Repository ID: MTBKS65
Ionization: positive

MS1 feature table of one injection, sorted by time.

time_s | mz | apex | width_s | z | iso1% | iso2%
1953 | 315.093 | 1.5e4 | 9 | - | - | -
1953 | 1123.746 | 7.2e3 | 24 | - | - | -
1955 | 224.185 | 1.6e4 | 17 | - | - | -
1955 | 380.037 | 1.6e4 | 13 | - | - | -
1955 | 1118.763 | 1.4e4 | 71 | - | - | -
1959 | 381.035 | 2.8e4 | 11 | - | - | -
1959 | 405.208 | 9.9e3 | 30 | - | - | -
1961 | 811.400 | 2.8e4 | 43 | - | - | -
1961 | 382.029 | 2.3e4 | 22 | - | - | -
1961 | 612.288 | 1.2e4 | 37 | - | - | -
1961 | 1102.622 | 1.1e4 | 75 | - | - | -
1961 | 223.602 | 9.9e3 | 34 | - | - | -
1963 | 198.185 | 1.4e4 | 24 | - | - | -
1963 | 304.646 | 7.5e3 | 9 | - | - | -
1965 | 810.955 | 1.1e4 | 19 | - | - | -
1965 | 188.021 | 8.4e3 | 37 | - | - | -
1965 | 818.395 | 7.0e3 | 13 | - | - | -
1967 | 249.206 | 2.1e4 | 28 | - | - | -
1967 | 308.000 | 1.8e4 | 38 | - | - | -
1967 | 1119.649 | 1.5e4 | 32 | - | - | -
1967 | 559.340 | 8.8e3 | 24 | - | - | -
1967 | 1101.765 | 8.6e3 | 11 | - | - | -
1974 | 381.027 | 6.6e3 | 13 | - | - | -
1974 | 811.877 | 6.5e3 | 32 | - | - | -
1976 | 381.035 | 3.3e4 | 19 | - | - | -
1976 | 382.029 | 2.2e4 | 15 | - | - | -
1976 | 540.604 | 1.9e4 | 21 | - | - | -
1976 | 381.040 | 8.6e3 | 15 | - | - | -
1978 | 224.185 | 1.7e4 | 21 | - | - | -
1980 | 447.250 | 1.6e4 | 23 | - | - | -
1980 | 378.017 | 5.4e3 | 13 | - | - | -
1984 | 607.264 | 2.5e4 | 17 | - | - | -
1984 | 540.939 | 1.7e4 | 21 | - | - | -
1984 | 117.589 | 9.9e3 | 23 | - | - | -
1985 | 249.206 | 2.2e4 | 13 | - | - | -
1985 | 382.029 | 2.2e4 | 15 | - | - | -
1985 | 1146.751 | 1.6e4 | 47 | - | - | -
1985 | 726.345 | 1.2e4 | 30 | - | - | -
1985 | 464.276 | 1.2e4 | 15 | - | - | -
1987 | 1495.734 | 1.6e4 | 51 | - | - | -
1989 | 834.406 | 1.1e4 | 30 | - | - | -
1991 | 470.356 | 3.5e4 | 296 | - | - | -
1991 | 469.347 | 7.0e3 | 26 | - | - | -
1993 | 188.021 | 8.7e3 | 19 | - | - | -
1995 | 609.234 | 8.6e3 | 36 | - | - | -
1997 | 811.401 | 2.5e4 | 75 | - | - | -
1997 | 188.017 | 2.1e4 | 30 | - | - | -
1997 | 308.000 | 1.8e4 | 19 | - | - | -
1997 | 189.015 | 1.7e4 | 24 | - | - | -
1997 | 1133.741 | 1.4e4 | 15 | - | - | -
1997 | 610.210 | 1.3e4 | 186 | - | - | -
1999 | 382.029 | 2.1e4 | 9 | - | - | -
1999 | 309.997 | 1.9e4 | 45 | - | - | -
1999 | 117.589 | 1.4e4 | 26 | - | - | -
1999 | 304.646 | 9.5e3 | 9 | - | - | -
1999 | 811.877 | 7.4e3 | 45 | - | - | -
2000 | 1118.646 | 2.3e4 | 144 | - | - | -
2000 | 380.036 | 1.6e4 | 17 | - | - | -
2000 | 143.118 | 8.9e3 | 38 | - | - | -
2000 | 311.994 | 8.3e3 | 19 | - | - | -
2000 | 1123.748 | 6.1e3 | 21 | - | - | -
2002 | 381.035 | 3.2e4 | 23 | - | - | -
2002 | 1123.717 | 1.2e4 | 15 | 1 | 92 | -
2002 | 469.362 | 9.7e3 | 32 | - | - | -
2002 | 559.363 | 8.7e3 | 28 | - | - | -
2002 | 1101.764 | 7.6e3 | 13 | - | - | -
2004 | 223.604 | 1.2e4 | 11 | - | - | -
2004 | 1102.621 | 1.0e4 | 21 | - | - | -
2006 | 308.000 | 1.9e4 | 7 | - | - | -
2006 | 818.913 | 1.7e4 | 119 | - | - | -
2006 | 189.019 | 7.3e3 | 23 | - | - | -
2006 | 818.395 | 5.3e3 | 17 | - | - | -
2008 | 610.273 | 2.5e4 | 75 | - | - | -
2008 | 315.093 | 1.3e4 | 26 | - | - | -
2008 | 493.117 | 1.2e4 | 43 | - | - | -
2008 | 241.074 | 1.2e4 | 20 | - | - | -
2008 | 198.185 | 6.9e3 | 15 | - | - | -
2010 | 249.206 | 1.8e4 | 24 | - | - | -
2010 | 304.646 | 9.3e3 | 9 | - | - | -
2010 | 316.278 | 7.3e3 | 11 | - | - | -
2012 | 188.021 | 1.2e4 | 13 | - | - | -
2012 | 376.020 | 7.2e3 | 51 | - | - | -
2012 | 611.264 | 7.1e3 | 30 | - | - | -
2014 | 267.236 | 9.3e3 | 17 | - | - | -
2014 | 609.315 | 5.4e3 | 9 | - | - | -
2015 | 382.029 | 2.5e4 | 15 | - | - | -
2015 | 199.029 | 1.2e4 | 9 | - | - | -
2015 | 405.201 | 8.2e3 | 60 | - | - | -
2017 | 1495.734 | 1.4e4 | 11 | - | - | -
2017 | 117.590 | 1.1e4 | 26 | - | - | -
2019 | 304.646 | 7.6e3 | 11 | - | - | -
2023 | 382.029 | 2.1e4 | 11 | - | - | -
2025 | 241.074 | 1.3e4 | 82 | - | - | -
2025 | 304.645 | 9.7e3 | 19 | - | - | -
2025 | 811.900 | 9.0e3 | 24 | - | - | -
2025 | 239.211 | 5.8e3 | 19 | - | - | -
2027 | 380.036 | 1.6e4 | 15 | - | - | -
2027 | 1101.765 | 8.3e3 | 33 | - | - | -
2028 | 223.599 | 1.0e4 | 34 | - | - | -
2028 | 267.236 | 8.3e3 | 11 | - | - | -
2028 | 405.460 | 6.0e3 | 20 | - | - | -
2028 | 727.328 | 5.5e3 | 15 | - | - | -
2030 | 1495.745 | 2.0e4 | 73 | - | - | -
2030 | 224.185 | 1.3e4 | 22 | - | - | -
2030 | 1126.684 | 1.1e4 | 34 | - | - | -
2030 | 235.185 | 8.2e3 | 28 | - | - | -
2032 | 309.997 | 1.5e4 | 15 | - | - | -
2032 | 1102.620 | 1.1e4 | 39 | - | - | -
2032 | 223.605 | 7.9e3 | 17 | - | - | -
2032 | 843.454 | 7.7e3 | 28 | - | - | -
2032 | 1119.766 | 7.6e3 | 21 | - | - | -
2034 | 382.029 | 2.5e4 | 32 | - | - | -
2034 | 540.938 | 1.5e4 | 26 | - | - | -
2034 | 378.018 | 7.7e3 | 58 | - | - | -
2034 | 1125.596 | 7.0e3 | 17 | - | - | -
2036 | 381.035 | 3.4e4 | 60 | - | - | -
2036 | 249.206 | 2.2e4 | 22 | - | - | -
2036 | 188.016 | 2.0e4 | 39 | - | - | -
2036 | 812.418 | 1.5e4 | 32 | - | - | -
2036 | 1104.705 | 1.1e4 | 15 | - | - | -
2038 | 189.017 | 1.5e4 | 32 | - | - | -
2038 | 266.236 | 6.9e3 | 15 | - | - | -
2041 | 1124.612 | 1.1e4 | 15 | - | - | -
2041 | 223.599 | 1.0e4 | 19 | - | - | -
2041 | 559.363 | 8.6e3 | 47 | - | - | -
2041 | 195.088 | 7.6e3 | 21 | - | - | -
2041 | 305.142 | 5.8e3 | 17 | - | - | -
2043 | 425.266 | 1.5e4 | 41 | - | - | -
2043 | 117.589 | 1.2e4 | 56 | - | - | -
2047 | 304.641 | 2.3e4 | 651 | - | - | -
2049 | 189.015 | 1.4e4 | 58 | - | - | -
2049 | 198.185 | 1.4e4 | 65 | - | - | -
2051 | 405.447 | 1.1e4 | 73 | - | - | -
2051 | 540.622 | 8.5e3 | 65 | 3 | 78 | -
2051 | 324.207 | 6.9e3 | 23 | - | - | -
2053 | 308.000 | 1.7e4 | 69 | - | - | -
2053 | 1121.729 | 1.7e4 | 9 | - | - | -
2053 | 541.615 | 1.3e4 | 21 | - | - | -
2053 | 377.046 | 9.8e3 | 52 | - | - | -
2055 | 541.281 | 3.5e4 | 63 | - | - | -
2055 | 189.019 | 6.1e3 | 13 | - | - | -
2056 | 551.852 | 2.4e4 | 45 | - | - | -
2058 | 117.590 | 1.2e4 | 102 | - | - | -
2064 | 1132.737 | 2.0e4 | 80 | - | - | -
2064 | 188.020 | 1.5e4 | 8 | - | - | -
2064 | 811.901 | 1.1e4 | 11 | - | - | -
2064 | 611.262 | 8.6e3 | 34 | - | - | -
2068 | 304.636 | 1.3e4 | 32 | - | - | -
2068 | 810.453 | 1.2e4 | 83 | - | - | -
2068 | 425.266 | 1.2e4 | 24 | - | - | -
2068 | 405.459 | 6.8e3 | 26 | - | - | -
2070 | 188.016 | 2.0e4 | 30 | - | - | -
2070 | 550.835 | 5.4e3 | 9 | - | - | -
2071 | 188.019 | 2.1e4 | 30 | - | - | -
2071 | 189.018 | 1.3e4 | 52 | - | - | -
2073 | 381.035 | 2.7e4 | 9 | - | - | -
2075 | 189.015 | 1.5e4 | 50 | - | - | -
2075 | 143.118 | 9.9e3 | 20 | - | - | -
2077 | 304.644 | 8.4e3 | 13 | - | - | -
2077 | 378.017 | 6.4e3 | 19 | - | - | -
2079 | 541.280 | 2.7e4 | 15 | - | - | -
2081 | 318.300 | 1.7e4 | 7 | - | - | -
2083 | 309.997 | 1.7e4 | 61 | - | - | -
2083 | 1147.757 | 1.1e4 | 9 | - | - | -
2083 | 1101.766 | 9.1e3 | 22 | - | - | -
2085 | 224.185 | 1.5e4 | 22 | - | - | -
2085 | 1141.658 | 1.1e4 | 9 | - | - | -
2085 | 811.439 | 7.2e3 | 31 | - | - | -
2086 | 382.029 | 2.2e4 | 19 | - | - | -
2088 | 405.447 | 1.1e4 | 18 | - | - | -
2088 | 304.646 | 1.0e4 | 22 | - | - | -
2088 | 469.348 | 9.2e3 | 17 | - | - | -
2090 | 315.093 | 1.8e4 | 45 | - | - | -
2090 | 223.601 | 1.1e4 | 26 | - | - | -
2092 | 1104.704 | 9.2e3 | 47 | - | - | -
2092 | 189.019 | 8.0e3 | 28 | - | - | -
2094 | 249.206 | 2.3e4 | 15 | - | - | -
2094 | 198.185 | 1.1e4 | 24 | - | - | -
2094 | 1118.764 | 1.1e4 | 50 | 1 | 68 | -
2096 | 228.196 | 2.7e4 | 15 | - | - | -
2096 | 188.019 | 2.1e4 | 43 | - | - | -
2096 | 304.645 | 9.1e3 | 24 | - | - | -
2097 | 188.016 | 2.1e4 | 37 | - | - | -
2097 | 379.043 | 9.6e3 | 20 | - | - | -
2097 | 378.048 | 6.2e3 | 15 | - | - | -
2099 | 382.029 | 2.4e4 | 9 | - | - | -
2099 | 308.000 | 1.9e4 | 33 | - | - | -
2099 | 304.634 | 1.8e4 | 135 | - | - | -
2099 | 540.939 | 1.5e4 | 15 | - | - | -
2099 | 377.046 | 9.0e3 | 11 | - | - | -
2101 | 315.092 | 1.9e4 | 9 | - | - | -
2101 | 189.015 | 1.6e4 | 31 | - | - | -
2101 | 324.206 | 1.0e4 | 35 | - | - | -
2101 | 405.460 | 5.7e3 | 13 | - | - | -
2103 | 405.209 | 9.2e3 | 69 | - | - | -
2103 | 377.049 | 7.5e3 | 11 | - | - | -
2105 | 541.281 | 3.7e4 | 61 | - | - | -
2105 | 343.267 | 6.7e3 | 17 | - | - | -
2107 | 540.604 | 1.3e4 | 24 | - | - | -
2107 | 189.018 | 1.3e4 | 79 | - | - | -
2107 | 380.041 | 1.1e4 | 28 | - | - | -
2107 | 143.118 | 1.0e4 | 28 | - | - | -
2109 | 561.841 | 1.2e4 | 9 | - | - | -
2112 | 309.997 | 1.5e4 | 11 | - | - | -
2112 | 493.116 | 1.2e4 | 18 | - | - | -
2112 | 198.185 | 1.1e4 | 15 | - | - | -
2112 | 1102.621 | 9.4e3 | 46 | - | - | -
2112 | 810.954 | 8.5e3 | 119 | - | - | -
2112 | 199.029 | 8.2e3 | 26 | - | - | -
2112 | 726.377 | 7.6e3 | 20 | - | - | -
2114 | 812.418 | 1.3e4 | 22 | - | - | -
2114 | 224.185 | 1.1e4 | 35 | - | - | -
2116 | 249.206 | 2.1e4 | 16 | - | - | -
2116 | 188.019 | 1.8e4 | 15 | - | - | -
2116 | 391.284 | 1.3e4 | 48 | - | - | -
2116 | 117.589 | 1.3e4 | 51 | - | - | -
2116 | 540.622 | 1.0e4 | 24 | - | - | -
2116 | 1123.750 | 7.9e3 | 37 | - | - | -
2118 | 389.111 | 1.0e4 | 50 | - | - | -
2118 | 117.590 | 1.0e4 | 18 | - | - | -
2119 | 223.603 | 1.1e4 | 24 | - | - | -
2119 | 378.018 | 8.0e3 | 31 | - | - | -
2119 | 561.818 | 7.4e3 | 22 | - | - | -
2121 | 811.401 | 2.9e4 | 46 | - | - | -
2121 | 382.029 | 2.6e4 | 33 | - | - | -
2121 | 308.000 | 2.1e4 | 9 | - | - | -
2121 | 381.029 | 8.1e3 | 26 | - | - | -
2125 | 381.035 | 3.7e4 | 48 | - | - | -
2125 | 541.613 | 1.0e4 | 17 | - | - | -
2125 | 304.645 | 9.9e3 | 39 | - | - | -
2125 | 143.118 | 9.0e3 | 20 | - | - | -
2127 | 188.019 | 1.9e4 | 13 | - | - | -
2127 | 189.019 | 1.0e4 | 29 | - | - | -
2127 | 834.407 | 9.2e3 | 13 | - | - | -
2127 | 463.130 | 7.3e3 | 33 | - | - | -
2127 | 376.052 | 6.8e3 | 11 | - | - | -
2127 | 405.201 | 6.7e3 | 57 | - | - | -
2127 | 609.314 | 6.3e3 | 27 | - | - | -
2129 | 249.206 | 2.2e4 | 24 | - | - | -
2130 | 223.600 | 1.2e4 | 39 | - | - | -
2130 | 377.048 | 7.3e3 | 11 | - | - | -
2130 | 235.185 | 6.3e3 | 28 | - | - | -
2132 | 811.903 | 1.3e4 | 28 | - | - | -
2132 | 612.289 | 1.3e4 | 128 | - | - | -
2132 | 1119.765 | 1.1e4 | 20 | - | - | -
2132 | 142.097 | 5.9e3 | 26 | - | - | -
2134 | 315.093 | 2.2e4 | 20 | - | - | -
2134 | 304.636 | 1.5e4 | 37 | - | - | -
2134 | 224.185 | 1.4e4 | 18 | - | - | -
2134 | 405.209 | 7.8e3 | 15 | - | - | -
2134 | 811.438 | 7.5e3 | 15 | - | - | -
2136 | 188.020 | 1.6e4 | 45 | - | - | -
2136 | 117.590 | 9.5e3 | 31 | - | - | -
2136 | 1125.603 | 7.3e3 | 24 | - | - | -
2138 | 309.997 | 1.5e4 | 11 | - | - | -
2138 | 198.185 | 9.5e3 | 22 | - | - | -
2140 | 727.363 | 3.6e4 | 289 | - | - | -
2140 | 189.019 | 1.0e4 | 29 | - | - | -
2143 | 382.029 | 2.3e4 | 20 | - | - | -
2145 | 561.840 | 1.2e4 | 48 | - | - | -
2147 | 308.000 | 1.9e4 | 13 | - | - | -
2147 | 610.273 | 1.7e4 | 15 | - | - | -
2147 | 812.420 | 1.4e4 | 42 | - | - | -
2147 | 379.029 | 1.3e4 | 95 | - | - | -
2147 | 188.021 | 6.7e3 | 15 | - | - | -
2149 | 540.604 | 1.9e4 | 32 | - | - | -
2149 | 189.017 | 1.5e4 | 42 | - | - | -
2149 | 608.268 | 7.8e3 | 13 | - | - | -
2149 | 376.020 | 6.4e3 | 24 | - | - | -
2151 | 309.997 | 1.7e4 | 15 | - | - | -
2151 | 1133.740 | 1.5e4 | 70 | - | - | -
2152 | 304.646 | 9.5e3 | 22 | - | - | -
2152 | 117.590 | 8.7e3 | 15 | - | - | -
2158 | 495.113 | 1.3e4 | 46 | - | - | -
2158 | 1101.763 | 8.3e3 | 24 | - | - | -
2160 | 677.345 | 2.4e4 | 10 | 1 | 56 | -
2160 | 223.601 | 9.4e3 | 26 | - | - | -
2160 | 843.452 | 9.3e3 | 22 | - | - | -
2162 | 249.206 | 3.3e4 | 24 | - | - | -
2162 | 515.321 | 3.2e4 | 8 | - | - | -
2162 | 694.369 | 2.4e4 | 11 | - | - | -
2162 | 699.356 | 1.6e4 | 6 | - | - | -
2162 | 1104.705 | 1.5e4 | 48 | - | - | -
2162 | 1146.754 | 1.2e4 | 64 | - | - | -
2162 | 1123.749 | 1.0e4 | 18 | - | - | -
2162 | 811.440 | 8.1e3 | 48 | - | - | -
2164 | 309.997 | 1.8e4 | 9 | - | - | -
2164 | 343.266 | 7.6e3 | 17 | - | - | -
2164 | 189.019 | 6.4e3 | 13 | - | - | -
2166 | 551.351 | 3.7e4 | 28 | - | - | -
2166 | 541.281 | 3.6e4 | 24 | - | - | -
2166 | 381.035 | 3.3e4 | 35 | - | - | -
2166 | 315.093 | 1.9e4 | 15 | - | - | -
2166 | 540.938 | 1.0e4 | 37 | - | - | -
2166 | 540.956 | 7.0e3 | 13 | - | - | -
2168 | 1124.724 | 1.1e4 | 24 | - | - | -
2168 | 609.236 | 8.6e3 | 48 | - | - | -
2171 | 381.026 | 7.0e3 | 16 | - | - | -
2171 | 609.315 | 6.9e3 | 11 | - | - | -
2173 | 189.016 | 1.1e4 | 24 | - | - | -
2177 | 726.346 | 1.0e4 | 22 | - | - | -
2178 | 540.593 | 1.3e4 | 81 | - | - | -
2180 | 1141.657 | 1.3e4 | 16 | - | - | -
2182 | 1495.732 | 1.6e4 | 46 | - | - | -
2182 | 1102.622 | 1.0e4 | 20 | - | - | -
2182 | 235.185 | 9.3e3 | 33 | - | - | -
2184 | 405.208 | 3.1e4 | 15 | - | - | -
2184 | 540.928 | 1.1e4 | 69 | - | - | -
2184 | 612.289 | 9.8e3 | 38 | - | - | -
2186 | 811.401 | 2.1e4 | 32 | - | - | -
2186 | 188.019 | 2.0e4 | 62 | - | - | -
2186 | 811.879 | 8.2e3 | 10 | - | - | -
2187 | 391.284 | 1.0e4 | 23 | - | - | -
2187 | 810.453 | 9.5e3 | 58 | - | - | -
2189 | 249.204 | 2.0e4 | 13 | - | - | -
2189 | 309.997 | 1.9e4 | 39 | - | - | -
2189 | 463.130 | 1.1e4 | 15 | - | - | -
2189 | 189.020 | 1.0e4 | 35 | - | - | -
2189 | 764.192 | 9.1e3 | 10 | - | - | -
2190 | 387.184 | 4.0e4 | 11 | - | - | -
2190 | 432.238 | 3.7e4 | 9 | - | - | -
2190 | 541.281 | 3.6e4 | 32 | - | - | -
2190 | 285.133 | 3.4e4 | 6 | - | - | -
2190 | 551.351 | 2.7e4 | 20 | - | - | -
2190 | 193.590 | 1.9e4 | 9 | - | - | -
2190 | 193.587 | 1.7e4 | 8 | - | - | -
2190 | 762.174 | 1.6e4 | 10 | - | - | -
2190 | 266.236 | 1.5e4 | 18 | - | - | -
2190 | 790.401 | 1.4e4 | 6 | - | - | -
2192 | 790.340 | 3.7e4 | 8 | 1 | 47 | -
2192 | 381.035 | 3.2e4 | 29 | - | - | -
2192 | 766.204 | 3.1e4 | 16 | 1 | 55 | -
2192 | 1003.501 | 2.4e4 | 6 | 2 | 148 | -
2192 | 652.405 | 2.2e4 | 6 | - | - | -
2192 | 764.170 | 1.2e4 | 10 | - | - | -
2192 | 378.017 | 8.4e3 | 34 | - | - | -
2192 | 117.591 | 6.8e3 | 6 | - | - | -
2194 | 266.227 | 3.3e4 | 14 | - | - | -
2194 | 202.100 | 8.7e3 | 8 | - | - | -
2195 | 271.188 | 2.2e4 | 14 | - | - | -
2195 | 304.636 | 1.2e4 | 31 | - | - | -
2195 | 376.020 | 7.8e3 | 24 | - | - | -
2197 | 249.201 | 2.0e4 | 18 | - | - | -
2197 | 117.589 | 1.4e4 | 23 | - | - | -
2197 | 223.601 | 1.3e4 | 14 | - | - | -
2198 | 409.162 | 2.8e4 | 13 | - | - | -
2200 | 381.035 | 3.5e4 | 30 | - | - | -
2201 | 126.541 | 3.9e4 | 11 | - | - | -
2201 | 1126.687 | 2.2e4 | 16 | - | - | -
2201 | 235.173 | 1.3e4 | 32 | - | - | -
2203 | 1495.740 | 3.4e4 | 21 | - | - | -
2203 | 252.578 | 2.2e4 | 12 | - | - | -
2205 | 470.356 | 3.4e4 | 58 | - | - | -
2205 | 127.043 | 3.4e4 | 10 | - | - | -
2207 | 625.275 | 2.9e4 | 34 | - | - | -
2207 | 223.598 | 2.3e4 | 15 | - | - | -
2207 | 223.594 | 2.3e4 | 15 | - | - | -
2208 | 249.206 | 3.0e4 | 30 | - | - | -
2208 | 726.326 | 2.7e4 | 27 | - | - | -
2208 | 377.037 | 2.6e4 | 490 | - | - | -
2210 | 382.029 | 3.0e4 | 61 | - | - | -
2213 | 1141.654 | 1.3e4 | 13 | - | - | -
2215 | 223.599 | 1.4e4 | 27 | - | - | -
2216 | 387.180 | 1.7e4 | 13 | - | - | -
2216 | 315.093 | 1.7e4 | 48 | - | - | -
2216 | 810.937 | 1.6e4 | 50 | - | - | -
2216 | 117.590 | 1.1e4 | 8 | - | - | -
2216 | 611.265 | 7.4e3 | 9 | - | - | -
2218 | 308.000 | 2.6e4 | 29 | - | - | -
2218 | 404.207 | 1.1e4 | 10 | - | - | -
2218 | 609.235 | 8.2e3 | 13 | - | - | -
2218 | 188.021 | 7.4e3 | 7 | - | - | -
2219 | 188.016 | 2.2e4 | 90 | - | - | -
2219 | 610.273 | 2.1e4 | 12 | - | - | -
2219 | 189.017 | 1.5e4 | 11 | - | - | -
2219 | 266.220 | 8.5e3 | 10 | - | - | -
2221 | 1101.765 | 9.4e3 | 17 | - | - | -
2223 | 561.841 | 1.2e4 | 69 | - | - | -
2223 | 469.339 | 1.1e4 | 18 | - | - | -
2223 | 810.955 | 9.7e3 | 26 | - | - | -
2226 | 304.646 | 1.1e4 | 31 | - | - | -
2228 | 188.016 | 2.2e4 | 23 | - | - | -
2230 | 540.593 | 1.3e4 | 48 | - | - | -
2230 | 223.601 | 1.0e4 | 12 | - | - | -
2230 | 811.439 | 8.5e3 | 30 | - | - | -
2232 | 308.000 | 2.1e4 | 18 | - | - | -
2232 | 309.997 | 1.7e4 | 9 | - | - | -
2232 | 612.289 | 1.1e4 | 23 | - | - | -
2234 | 818.914 | 1.8e4 | 50 | - | - | -
2234 | 189.020 | 9.4e3 | 27 | - | - | -
2235 | 476.271 | 1.9e4 | 14 | - | - | -
2235 | 117.589 | 1.3e4 | 29 | - | - | -
2235 | 811.881 | 7.2e3 | 31 | - | - | -
2237 | 189.018 | 1.5e4 | 68 | - | - | -
2237 | 376.287 | 7.7e3 | 16 | - | - | -
2239 | 551.853 | 2.3e4 | 46 | - | - | -
2239 | 309.997 | 2.0e4 | 7 | - | - | -
2239 | 726.377 | 1.1e4 | 23 | - | - | -
2241 | 382.029 | 2.8e4 | 23 | - | - | -
2241 | 308.000 | 2.2e4 | 11 | - | - | -
